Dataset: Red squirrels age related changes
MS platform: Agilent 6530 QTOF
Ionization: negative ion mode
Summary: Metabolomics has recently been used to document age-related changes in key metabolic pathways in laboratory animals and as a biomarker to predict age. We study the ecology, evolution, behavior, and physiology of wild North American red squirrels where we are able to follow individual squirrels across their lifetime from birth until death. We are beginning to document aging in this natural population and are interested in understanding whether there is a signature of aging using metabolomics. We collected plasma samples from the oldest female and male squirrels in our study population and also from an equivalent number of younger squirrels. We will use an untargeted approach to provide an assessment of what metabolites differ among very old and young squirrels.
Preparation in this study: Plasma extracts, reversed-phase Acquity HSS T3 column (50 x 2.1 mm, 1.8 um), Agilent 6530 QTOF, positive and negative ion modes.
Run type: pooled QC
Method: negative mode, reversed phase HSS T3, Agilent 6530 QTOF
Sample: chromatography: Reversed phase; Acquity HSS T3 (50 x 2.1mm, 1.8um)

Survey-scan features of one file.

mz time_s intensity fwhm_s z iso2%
173.925 1231 1.8e3 11 - -
455.183 1231 3.4e3 5 1 36
279.196 1231 2.3e3 5 - -
809.435 1231 2.2e3 5 1 -
433.201 1232 2.9e3 5 1 42
795.453 1232 2.1e3 4 1 -
205.840 1232 1.8e3 10 - -
485.260 1232 2.3e3 13 - -
533.201 1232 1.7e3 6 - -
207.836 1232 1.7e3 7 - -
257.818 1232 1.2e3 6 - -
497.150 1232 1.2e3 5 - -
311.222 1233 4.1e3 5 1 -
596.286 1233 1.8e3 6 1 -
627.372 1233 1.4e3 5 1 -
207.838 1234 1.3e3 3 - -
443.257 1235 2.6e3 4 - -
475.273 1235 2.4e3 3 - -
453.286 1236 4.7e3 4 1 -
454.286 1236 1.4e3 5 - -
667.407 1236 3.2e3 5 1 11
317.212 1236 2.5e3 6 1 -
651.376 1236 2.3e3 5 1 20
623.380 1237 3.5e3 6 1 -
431.337 1237 2.4e3 4 1 -
389.218 1238 5.9e3 6 - -
243.196 1238 1.4e3 5 - -
426.134 1238 4.3e3 5 1 -
500.292 1240 1.9e3 12 - -
335.222 1240 5.8e3 5 1 9
180.973 1241 2.9e3 153 - -
309.206 1241 1.3e3 10 - -
391.285 1242 7.6e3 4 1 7
132.868 1242 1.5e3 36 - -
509.274 1243 1.3e3 6 1 -
129.936 1244 1.7e3 15 - -
205.840 1244 1.6e3 10 - -
543.167 1245 3.5e3 5 1 -
207.836 1245 1.6e3 11 - -
136.892 1245 1.5e3 20 - -
131.945 1246 2.2e3 78 - -
173.926 1246 1.9e3 17 - -
163.897 1246 1.7e3 15 - -
119.908 1246 1.6e3 17 - -
215.869 1246 1.2e3 15 - -
315.198 1248 3.0e3 4 - -
144.923 1248 4.6e3 42 - -
441.212 1248 2.2e3 5 1 -
293.210 1249 1.5e3 4 - -
444.332 1250 4.4e3 5 - -
257.212 1250 2.9e3 4 - -
253.180 1251 3.1e3 5 1 -
134.864 1251 1.8e3 18 - -
269.212 1252 2.2e3 10 - -
383.241 1252 1.8e3 3 - -
429.211 1253 1.8e3 6 1 -
351.228 1253 1.7e3 6 1 45
365.234 1253 2.2e3 4 1 -
175.021 1253 1.6e3 16 - -
242.946 1255 2.1e3 61 - -
621.363 1255 1.3e3 6 - -
493.281 1256 4.3e3 6 - -
385.208 1257 1.4e3 4 - -
494.284 1258 1.4e3 7 - -
481.273 1258 1.8e3 5 1 42
329.233 1259 1.6e3 5 - -
117.928 1260 1.9e3 41 - -
241.181 1260 5.5e3 4 1 -
357.264 1260 1.2e3 4 - -
313.181 1261 3.2e3 5 - -
102.956 1261 1.8e3 18 - -
313.237 1261 4.1e3 7 - -
248.961 1261 1.7e3 36 - -
373.224 1262 2.3e3 6 1 -
101.935 1263 1.9e3 12 - -
134.864 1263 1.5e3 11 - -
527.350 1263 1.2e3 4 - -
537.378 1264 2.0e3 4 1 -
301.159 1264 1.3e3 12 - -
429.212 1265 3.2e3 4 1 -
419.183 1265 1.2e3 5 - -
376.226 1266 7.0e3 4 - -
473.276 1266 4.2e3 4 1 -
913.477 1266 1.9e3 4 1 -
885.550 1266 1.3e3 15 1 25
379.249 1267 6.6e3 4 1 -
968.716 1270 2.5e3 3 - -
968.610 1270 2.4e3 4 - -
399.239 1271 6.6e3 6 1 8
968.501 1271 2.1e3 5 3 -
968.945 1271 1.7e3 4 - -
381.230 1272 1.4e3 4 - -
571.423 1272 1.3e3 6 1 -
250.145 1273 4.6e3 6 1 -
610.306 1273 1.4e3 3 1 -
250.144 1274 4.8e3 6 1 -
317.212 1274 2.6e3 3 1 -
379.248 1275 2.2e3 5 - -
477.320 1275 2.1e3 4 1 -
595.384 1275 1.3e3 5 1 -
379.252 1275 2.6e3 4 - -
458.313 1276 4.2e3 14 1 -
405.264 1276 1.4e3 4 1 -
376.219 1276 1.4e3 6 - -
593.369 1276 3.7e3 5 1 -
452.281 1276 3.2e3 4 1 -
584.356 1276 2.1e3 4 1 -
488.257 1276 1.9e3 3 1 47
621.364 1276 1.9e3 4 1 -
351.230 1277 5.9e3 4 1 40
383.242 1277 2.2e3 5 - -
307.188 1278 2.3e3 4 - -
333.208 1278 1.6e3 5 - -
293.212 1279 4.0e3 6 1 -
387.312 1279 2.0e3 4 1 -
229.181 1279 1.6e3 5 - -
364.225 1280 1.2e3 4 - -
389.270 1281 7.2e3 4 1 17
269.212 1281 3.4e3 5 1 -
136.892 1282 1.4e3 12 - -
242.942 1283 1.6e3 9 - -
405.264 1284 2.0e3 4 1 -
512.301 1284 4.0e3 4 1 -
162.839 1284 1.2e3 33 - -
536.299 1285 1.5e3 4 - -
309.205 1285 1.4e3 4 - -
337.237 1286 1.3e3 3 - -
593.370 1287 6.5e3 4 1 -
266.151 1287 4.1e3 18 - -
269.212 1287 3.9e3 4 1 -
307.203 1287 1.6e3 9 - -
297.234 1287 1.3e3 3 - -
496.302 1288 1.4e3 5 1 -
487.275 1288 1.3e3 11 - -
373.257 1288 1.3e3 3 - -
405.281 1289 1.8e3 2 - -
501.288 1289 1.4e3 3 1 -
333.137 1289 1.3e3 15 - -
267.146 1290 1.7e3 9 - -
132.943 1290 1.3e3 6 - -
511.292 1291 7.8e3 5 1 -
339.214 1291 1.8e3 5 - -
637.359 1291 1.6e3 3 1 -
174.956 1292 6.0e3 37 - -
387.239 1292 3.8e3 4 1 13
379.252 1292 1.3e3 8 - -
299.222 1292 4.6e3 4 1 -
469.364 1292 3.4e3 2 - -
283.228 1292 1.7e3 3 - -
637.366 1292 1.3e3 5 - -
276.161 1293 2.8e3 4 1 -
221.946 1293 1.3e3 36 - -
410.195 1293 2.3e3 8 2 -
311.221 1293 1.8e3 10 - -
461.277 1293 1.5e3 4 - -
269.212 1294 4.2e3 4 - -
775.389 1294 3.8e3 8 1 13
423.274 1295 1.7e3 9 1 -
331.204 1295 6.1e3 4 1 31
243.196 1295 5.2e3 3 1 -
477.321 1295 3.3e3 4 1 -
467.296 1295 2.9e3 4 1 40
288.620 1295 2.7e3 38 - -
353.189 1295 2.3e3 4 - -
363.216 1296 6.6e3 4 1 11
569.404 1296 2.6e3 3 1 -
378.153 1296 1.8e3 4 - -
431.202 1296 1.6e3 4 - -
395.161 1296 1.5e3 3 - -
511.292 1297 8.1e3 3 - -
405.262 1297 2.7e3 4 1 -
555.426 1298 8.0e3 3 1 -
146.929 1298 1.3e3 23 - -
132.940 1298 1.2e3 6 - -
502.271 1299 6.3e3 3 1 34
580.288 1299 2.6e3 4 1 -
164.927 1299 1.7e3 34 - -
173.926 1299 2.3e3 23 - -
515.310 1299 1.6e3 4 - -
494.289 1299 1.5e3 4 - -
529.247 1299 1.5e3 3 - -
484.303 1300 4.0e3 4 - -
525.341 1300 2.6e3 4 1 -
180.973 1300 2.0e3 38 - -
477.262 1300 1.8e3 5 - -
378.269 1300 1.6e3 14 - -
475.291 1301 3.4e3 4 1 -
299.222 1301 3.1e3 4 - -
586.315 1301 1.2e3 3 - -
129.936 1301 1.8e3 25 - -
335.222 1301 1.6e3 7 - -
339.213 1301 1.4e3 5 - -
317.214 1301 1.4e3 6 1 -
431.280 1302 4.4e3 4 1 -
443.226 1302 1.7e3 4 - -
648.263 1302 1.6e3 4 1 -
502.290 1302 1.6e3 3 - -
630.303 1303 8.0e3 4 1 9
828.539 1303 5.5e3 3 1 19
359.223 1303 3.5e3 3 - -
620.274 1303 3.2e3 4 - -
634.247 1303 2.2e3 4 1 -
698.290 1303 2.2e3 4 1 -
335.219 1303 1.8e3 6 - -
394.149 1303 1.8e3 4 - -
395.169 1303 1.5e3 4 - -
850.521 1303 1.3e3 3 - -
692.272 1303 1.3e3 4 - -
269.212 1303 2.9e3 4 1 -
545.241 1303 1.5e3 4 - -
277.145 1304 7.1e3 3 1 -
467.302 1304 4.6e3 4 1 -
457.275 1304 2.1e3 3 1 -
535.326 1304 2.5e3 4 - -
465.318 1304 1.3e3 7 - -
223.171 1305 3.4e3 3 - -
381.258 1305 1.8e3 16 - -
542.253 1305 1.3e3 4 - -
401.232 1305 2.9e3 3 1 -
119.908 1305 2.0e3 19 - -
298.157 1306 4.7e3 23 - -
242.944 1306 2.2e3 35 - -
102.954 1306 2.1e3 29 - -
433.297 1306 1.7e3 3 - -
365.142 1306 1.6e3 17 - -
528.290 1306 1.4e3 6 - -
132.944 1306 1.4e3 4 - -
299.223 1306 7.4e3 3 1 -
538.316 1306 6.5e3 6 1 -
407.280 1306 3.9e3 4 1 -
102.951 1306 1.7e3 12 - -
380.255 1306 1.3e3 4 - -
477.252 1307 4.9e3 5 1 -
300.230 1307 1.5e3 4 - -
553.408 1307 2.4e3 4 1 -
369.230 1307 1.4e3 7 - -
271.228 1308 3.0e3 4 - -
331.209 1308 1.9e3 4 - -
427.262 1308 6.8e3 4 1 42
437.291 1308 5.4e3 3 1 -
459.273 1308 4.4e3 4 1 -
117.929 1309 2.1e3 47 - -
555.427 1309 5.8e3 3 1 -
436.205 1309 1.4e3 4 - -
396.220 1309 1.3e3 3 - -
586.315 1310 6.5e3 3 1 -
355.203 1310 4.8e3 3 - -
446.228 1310 3.8e3 4 - -
623.381 1310 2.4e3 4 1 -
357.202 1310 1.7e3 5 - -
421.328 1310 6.8e3 3 1 -
245.176 1310 6.4e3 4 1 -
483.289 1310 6.2e3 3 - -
335.144 1310 5.0e3 3 - -
329.126 1310 4.3e3 3 1 -
320.067 1310 4.2e3 3 - -
257.129 1310 3.7e3 3 - -
550.312 1310 3.3e3 2 - -
359.220 1310 3.2e3 3 - -
450.266 1310 3.1e3 4 - -
579.422 1310 3.0e3 3 - -
387.217 1310 2.7e3 5 1 -
380.167 1310 2.7e3 5 - -
399.347 1310 2.7e3 3 - -
319.077 1310 2.7e3 4 - -
433.219 1310 2.5e3 5 - -
403.135 1310 2.2e3 3 - -
551.302 1310 2.0e3 4 - -
519.400 1310 1.7e3 3 1 -
110.976 1310 1.7e3 48 - -
325.114 1310 1.7e3 3 - -
373.213 1310 1.5e3 3 - -
259.127 1310 1.3e3 4 - -
295.159 1310 1.3e3 2 - -
501.272 1311 3.0e3 4 - -
836.540 1311 1.7e3 3 - -
314.119 1311 1.6e3 5 - -
895.556 1311 4.5e3 3 1 -
854.552 1311 3.1e3 3 1 -
311.202 1311 2.8e3 3 - -
784.475 1311 2.7e3 3 - -
347.102 1311 2.5e3 5 - -
331.214 1311 2.4e3 3 - -
688.262 1311 2.3e3 5 - -
283.231 1311 1.5e3 11 - -
502.293 1312 8.0e3 4 1 -
620.274 1312 7.2e3 4 1 38
120.996 1312 6.7e3 4 - -
328.099 1312 5.1e3 5 - -
878.522 1312 4.7e3 3 1 21
429.194 1312 2.9e3 3 - -
359.115 1312 2.1e3 3 - -
882.548 1312 1.8e3 4 1 -
284.227 1312 1.8e3 4 - -
812.544 1312 1.7e3 4 1 -
409.274 1312 1.3e3 4 - -
634.246 1312 7.7e3 4 1 14
648.260 1312 7.0e3 5 1 15
698.290 1312 5.6e3 4 1 11
498.274 1312 1.5e3 4 - -
692.271 1313 2.5e3 4 1 -
497.292 1313 2.2e3 3 - -
766.276 1313 1.8e3 5 1 -
991.578 1313 8.2e3 3 1 18
243.196 1313 3.9e3 4 - -
449.151 1313 2.9e3 3 1 -
542.252 1314 3.4e3 4 1 -
449.154 1314 3.0e3 3 - -
411.070 1314 1.8e3 3 - -
545.241 1314 1.4e3 2 - -
331.223 1314 3.5e3 4 1 -
610.247 1314 2.0e3 7 1 45
962.503 1314 1.7e3 3 1 -
967.575 1314 1.6e3 4 1 -
532.220 1314 1.4e3 3 - -
574.192 1314 1.4e3 4 - -
852.471 1315 2.9e3 3 - -
269.211 1315 2.7e3 4 - -
531.132 1315 2.3e3 3 1 -
697.429 1315 2.0e3 4 1 -
237.186 1315 1.7e3 4 - -
870.517 1315 7.8e3 3 1 20
513.174 1315 4.0e3 3 - -
73.030 1315 3.8e3 3 - -
496.103 1315 3.2e3 3 - -
506.131 1315 2.8e3 4 - -
416.172 1315 2.6e3 3 - -
581.161 1315 1.6e3 3 - -
546.284 1315 1.6e3 4 1 -
517.117 1315 1.5e3 3 - -
271.227 1316 5.6e3 3 1 -
357.264 1316 4.5e3 4 1 -
450.263 1316 2.6e3 4 - -
727.445 1316 2.0e3 3 1 -
790.556 1316 1.7e3 4 1 -
503.145 1316 1.7e3 4 1 -
334.222 1316 1.7e3 6 - -
582.263 1316 1.6e3 3 1 -
369.213 1316 4.9e3 6 1 -
285.243 1316 4.2e3 8 1 -
606.303 1316 3.5e3 6 1 13
433.213 1316 1.6e3 3 - -
842.556 1316 1.3e3 2 - -
596.278 1316 1.2e3 6 - -
371.222 1317 4.7e3 4 1 -
305.248 1317 3.7e3 4 1 -
309.173 1317 3.6e3 14 - -
155.107 1317 1.7e3 4 - -
385.216 1317 1.6e3 4 - -
619.291 1317 1.4e3 16 - -
431.293 1317 4.5e3 3 1 -
101.935 1317 3.3e3 37 - -
475.303 1318 8.0e3 3 1 -
429.301 1318 7.8e3 3 - -
433.295 1318 6.0e3 5 1 -
293.213 1318 2.7e3 4 - -
467.302 1318 2.2e3 5 1 -
465.294 1318 1.9e3 6 1 -
497.293 1318 1.8e3 3 - -
401.250 1318 1.6e3 4 - -
455.278 1318 1.3e3 5 - -
479.332 1318 1.5e3 3 1 -
98.939 1318 1.5e3 23 - -
102.952 1318 1.5e3 3 - -
242.944 1318 1.4e3 4 - -
132.941 1319 1.8e3 28 - -
145.926 1319 1.6e3 15 - -
435.309 1319 1.7e3 5 1 -
453.160 1319 1.5e3 3 - -
622.290 1320 8.5e3 4 1 -
690.278 1320 2.6e3 4 1 46
449.291 1320 1.3e3 4 - -
636.261 1320 8.3e3 4 1 -
700.305 1320 6.4e3 4 1 -
378.268 1320 4.0e3 2 - -
694.287 1320 3.6e3 4 1 -
712.263 1320 1.9e3 4 1 68
762.274 1320 1.7e3 3 1 -
868.567 1320 1.4e3 3 1 -
650.278 1321 7.8e3 4 1 18
504.310 1321 6.8e3 4 1 7
279.229 1321 1.4e3 3 - -
361.238 1321 3.3e3 6 1 -
179.056 1321 1.9e3 14 - -
836.539 1321 1.6e3 4 - -
257.210 1321 1.4e3 4 - -
317.213 1322 5.0e3 4 1 -
173.926 1322 4.7e3 7 - -
379.270 1322 2.0e3 4 - -
899.587 1322 1.4e3 3 1 -
718.284 1322 1.3e3 3 1 -
337.238 1322 6.6e3 3 1 -
544.266 1322 6.2e3 4 1 -
129.936 1322 4.1e3 6 - -
957.594 1322 3.1e3 3 1 -
646.289 1322 2.8e3 4 1 47
674.274 1322 2.6e3 4 - -
576.203 1322 1.9e3 4 - -
466.297 1322 1.6e3 4 - -
325.223 1322 1.2e3 6 - -
